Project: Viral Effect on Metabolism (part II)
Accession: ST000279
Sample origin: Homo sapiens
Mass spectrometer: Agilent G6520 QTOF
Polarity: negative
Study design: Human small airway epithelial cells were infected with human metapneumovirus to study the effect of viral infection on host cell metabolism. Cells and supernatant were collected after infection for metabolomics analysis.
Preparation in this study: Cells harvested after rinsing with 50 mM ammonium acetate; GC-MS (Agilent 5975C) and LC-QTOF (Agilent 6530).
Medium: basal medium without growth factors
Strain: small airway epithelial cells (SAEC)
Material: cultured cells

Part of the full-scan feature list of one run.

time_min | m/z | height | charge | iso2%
4.23 | 117.005 | 9.7e2 | - | -
4.25 | 373.174 | 1.9e3 | - | -
4.25 | 194.058 | 1.7e3 | - | -
4.25 | 220.065 | 1.6e3 | - | -
4.25 | 262.074 | 1.3e3 | - | -
4.25 | 116.963 | 1.0e3 | - | -
4.26 | 318.117 | 2.3e3 | - | -
4.26 | 293.176 | 1.6e3 | - | -
4.26 | 237.090 | 1.3e3 | - | -
4.26 | 355.153 | 1.1e3 | - | -
4.26 | 532.118 | 1.0e3 | - | -
4.26 | 420.136 | 1.0e3 | - | -
4.26 | 265.150 | 9.9e2 | - | -
4.28 | 211.066 | 2.4e3 | - | -
4.28 | 290.037 | 1.7e3 | - | -
4.28 | 325.183 | 1.5e3 | - | -
4.28 | 469.166 | 1.4e3 | - | -
4.28 | 197.154 | 1.3e3 | - | -
4.28 | 635.203 | 1.2e3 | 1 | -
4.28 | 345.096 | 1.0e3 | - | -
4.30 | 613.221 | 2.5e3 | - | -
4.30 | 119.135 | 1.5e3 | - | -
4.30 | 253.115 | 1.3e3 | - | -
4.31 | 253.021 | 1.7e3 | - | -
4.31 | 291.101 | 1.4e3 | - | -
4.31 | 230.987 | 1.2e3 | - | -
4.31 | 327.158 | 1.0e3 | - | -
4.33 | 295.226 | 1.4e3 | - | -
4.33 | 257.137 | 1.1e3 | - | -
4.33 | 326.126 | 1.1e3 | - | -
4.35 | 314.104 | 2.9e3 | - | -
4.35 | 427.319 | 2.1e3 | 1 | -
4.35 | 619.230 | 2.0e3 | - | -
4.35 | 357.151 | 1.8e3 | - | -
4.35 | 202.053 | 1.7e3 | - | -
4.35 | 394.192 | 1.5e3 | - | -
4.35 | 194.053 | 1.5e3 | - | -
4.35 | 311.149 | 1.3e3 | - | -
4.35 | 130.992 | 1.1e3 | - | -
4.35 | 410.184 | 1.0e3 | - | -
4.35 | 540.122 | 9.6e2 | - | -
4.36 | 295.126 | 2.3e3 | - | -
4.36 | 344.141 | 2.0e3 | - | -
4.36 | 212.066 | 1.8e3 | - | -
4.36 | 172.038 | 1.3e3 | - | -
4.36 | 794.944 | 9.9e2 | - | -
4.38 | 399.083 | 3.6e3 | - | -
4.38 | 249.035 | 3.1e3 | - | -
4.38 | 279.192 | 1.0e3 | - | -
4.38 | 243.068 | 1.0e3 | - | -
4.38 | 329.229 | 9.7e2 | - | -
4.40 | 381.085 | 2.9e3 | - | -
4.40 | 150.042 | 2.6e3 | - | -
4.40 | 562.168 | 1.0e3 | - | -
4.41 | 433.328 | 2.8e3 | 1 | -
4.41 | 330.143 | 2.4e3 | - | -
4.41 | 586.253 | 1.9e3 | - | -
4.41 | 415.042 | 1.2e3 | - | -
4.43 | 516.146 | 1.8e3 | - | -
4.43 | 406.115 | 1.6e3 | - | -
4.43 | 469.170 | 1.4e3 | - | -
4.43 | 132.996 | 1.2e3 | - | -
4.45 | 125.015 | 1.1e3 | - | -
4.45 | 532.125 | 9.6e2 | - | -
4.46 | 461.197 | 2.0e3 | - | -
4.46 | 494.158 | 1.9e3 | - | -
4.46 | 185.154 | 1.7e3 | - | -
4.46 | 237.092 | 1.5e3 | - | -
4.46 | 482.174 | 1.3e3 | - | -
4.48 | 561.165 | 2.5e3 | - | -
4.48 | 518.130 | 2.3e3 | - | -
4.50 | 844.266 | 1.8e3 | 1 | -
4.50 | 250.018 | 1.7e3 | - | -
4.50 | 183.015 | 1.1e3 | - | -
4.51 | 838.259 | 2.5e3 | - | -
4.51 | 293.177 | 1.6e3 | - | -
4.51 | 119.135 | 1.4e3 | - | -
4.51 | 174.042 | 1.1e3 | - | -
4.53 | 274.055 | 1.2e3 | - | -
4.53 | 230.122 | 1.2e3 | - | -
4.53 | 461.042 | 1.0e3 | - | -
4.55 | 285.046 | 2.6e3 | - | -
4.55 | 497.148 | 1.2e3 | - | -
4.55 | 275.104 | 1.2e3 | - | -
4.56 | 401.058 | 2.9e3 | - | -
4.56 | 143.036 | 1.0e3 | - | -
4.56 | 285.264 | 9.9e2 | - | -
4.58 | 237.086 | 1.3e3 | - | -
4.58 | 579.204 | 1.3e3 | - | -
4.58 | 860.241 | 1.2e3 | 1 | -
4.58 | 173.957 | 1.0e3 | - | -
4.60 | 473.184 | 1.9e3 | - | -
4.60 | 183.020 | 1.0e3 | - | -
4.61 | 132.998 | 1.0e3 | - | -
4.63 | 381.083 | 2.6e3 | - | -
4.63 | 423.103 | 2.0e3 | - | -
4.63 | 214.048 | 1.1e3 | - | -
4.63 | 250.023 | 1.1e3 | - | -
4.63 | 540.168 | 1.0e3 | - | -
4.65 | 344.130 | 2.0e3 | - | -
4.65 | 469.163 | 1.4e3 | - | -
4.65 | 836.269 | 1.3e3 | - | -
4.65 | 181.061 | 1.2e3 | - | -
4.65 | 239.021 | 1.0e3 | - | -
4.66 | 249.029 | 2.5e3 | - | -
4.66 | 212.072 | 1.4e3 | - | -
4.68 | 172.142 | 1.0e3 | - | -
4.70 | 478.153 | 1.7e3 | - | -
4.70 | 453.090 | 1.7e3 | - | -
4.70 | 165.022 | 1.1e3 | - | -
4.73 | 344.122 | 2.9e3 | - | -
4.73 | 507.189 | 2.7e3 | - | -
4.73 | 205.057 | 1.5e3 | - | -
4.73 | 269.246 | 1.2e3 | - | -
4.75 | 130.082 | 3.3e3 | - | -
4.75 | 686.232 | 2.1e3 | - | -
4.75 | 365.264 | 1.4e3 | - | -
4.75 | 216.106 | 1.2e3 | - | -
4.75 | 152.042 | 1.1e3 | - | -
4.75 | 263.045 | 1.0e3 | - | -
4.76 | 115.067 | 2.7e3 | - | -
4.76 | 230.988 | 1.9e3 | - | -
4.76 | 1069.305 | 1.5e3 | - | -
4.76 | 194.056 | 1.3e3 | - | -
4.76 | 387.120 | 1.3e3 | - | -
4.76 | 499.144 | 1.2e3 | - | -
4.78 | 741.182 | 3.5e3 | - | -
4.78 | 125.010 | 1.4e3 | - | -
4.78 | 376.143 | 1.4e3 | - | -
4.78 | 439.077 | 1.1e3 | - | -
4.78 | 424.106 | 9.7e2 | - | -
4.80 | 385.073 | 3.1e3 | - | -
4.80 | 528.166 | 2.1e3 | - | -
4.80 | 757.157 | 1.4e3 | - | -
4.80 | 417.031 | 1.2e3 | - | -
4.80 | 1085.280 | 1.2e3 | - | -
4.80 | 367.104 | 9.8e2 | - | -
4.81 | 707.211 | 2.0e3 | - | -
4.81 | 311.166 | 1.3e3 | - | -
4.81 | 1155.724 | 1.2e3 | - | -
4.81 | 870.283 | 1.1e3 | - | -
4.83 | 743.171 | 3.3e3 | 1 | -
4.83 | 727.187 | 3.0e3 | 1 | -
4.83 | 1149.690 | 1.2e3 | 1 | -
4.83 | 131.031 | 1.0e3 | - | -
4.85 | 253.072 | 2.0e3 | - | -
4.85 | 415.040 | 1.5e3 | - | -
4.85 | 539.141 | 1.5e3 | - | -
4.85 | 221.014 | 1.3e3 | - | -
4.85 | 742.187 | 1.2e3 | - | -
4.85 | 240.082 | 1.1e3 | - | -
4.86 | 147.045 | 3.2e3 | - | -
4.86 | 547.203 | 2.1e3 | - | -
4.86 | 512.140 | 1.8e3 | - | -
4.86 | 483.132 | 1.3e3 | - | -
4.88 | 271.085 | 2.2e3 | - | -
4.88 | 471.172 | 1.7e3 | - | -
4.88 | 691.210 | 1.6e3 | - | -
4.88 | 925.270 | 1.1e3 | 1 | -
4.88 | 383.064 | 1.1e3 | - | -
4.88 | 473.188 | 9.7e2 | - | -
4.90 | 381.080 | 2.1e3 | - | -
4.90 | 499.138 | 1.3e3 | - | -
4.91 | 360.116 | 1.7e3 | - | -
4.91 | 243.177 | 1.0e3 | - | -
4.91 | 128.037 | 1.0e3 | - | -
4.93 | 457.172 | 1.8e3 | - | -
4.93 | 559.183 | 1.1e3 | - | -
4.93 | 624.198 | 1.0e3 | - | -
4.95 | 909.295 | 3.0e3 | 1 | 21
4.95 | 1169.710 | 1.6e3 | 1 | -
4.95 | 513.134 | 1.1e3 | - | -
4.96 | 583.154 | 1.9e3 | - | -
4.96 | 205.055 | 1.2e3 | - | -
4.96 | 605.148 | 1.2e3 | - | -
4.96 | 483.127 | 1.1e3 | - | -
4.96 | 603.156 | 1.0e3 | - | -
4.98 | 1167.699 | 2.7e3 | - | -
4.98 | 383.139 | 2.3e3 | 1 | -
4.98 | 870.621 | 1.9e3 | - | -
4.98 | 237.089 | 1.0e3 | - | -
5.00 | 201.038 | 2.9e3 | - | -
5.00 | 383.144 | 2.0e3 | - | -
5.00 | 583.342 | 1.0e3 | - | -
5.03 | 249.030 | 3.1e3 | - | -
5.03 | 623.317 | 1.8e3 | - | -
5.03 | 1168.704 | 1.8e3 | - | -
5.03 | 868.604 | 1.6e3 | 1 | -
5.03 | 430.161 | 1.5e3 | - | -
5.03 | 421.046 | 1.2e3 | - | -
5.05 | 598.306 | 1.6e3 | - | -
5.05 | 866.590 | 1.3e3 | 1 | -
5.05 | 182.047 | 1.1e3 | - | -
5.05 | 871.626 | 1.1e3 | 1 | -
5.05 | 864.572 | 1.0e3 | 1 | -
5.06 | 421.049 | 1.3e3 | - | -
5.06 | 845.606 | 1.2e3 | 1 | -
5.06 | 589.164 | 1.1e3 | - | -
5.06 | 407.170 | 9.7e2 | - | -
5.08 | 330.980 | 2.3e3 | - | -
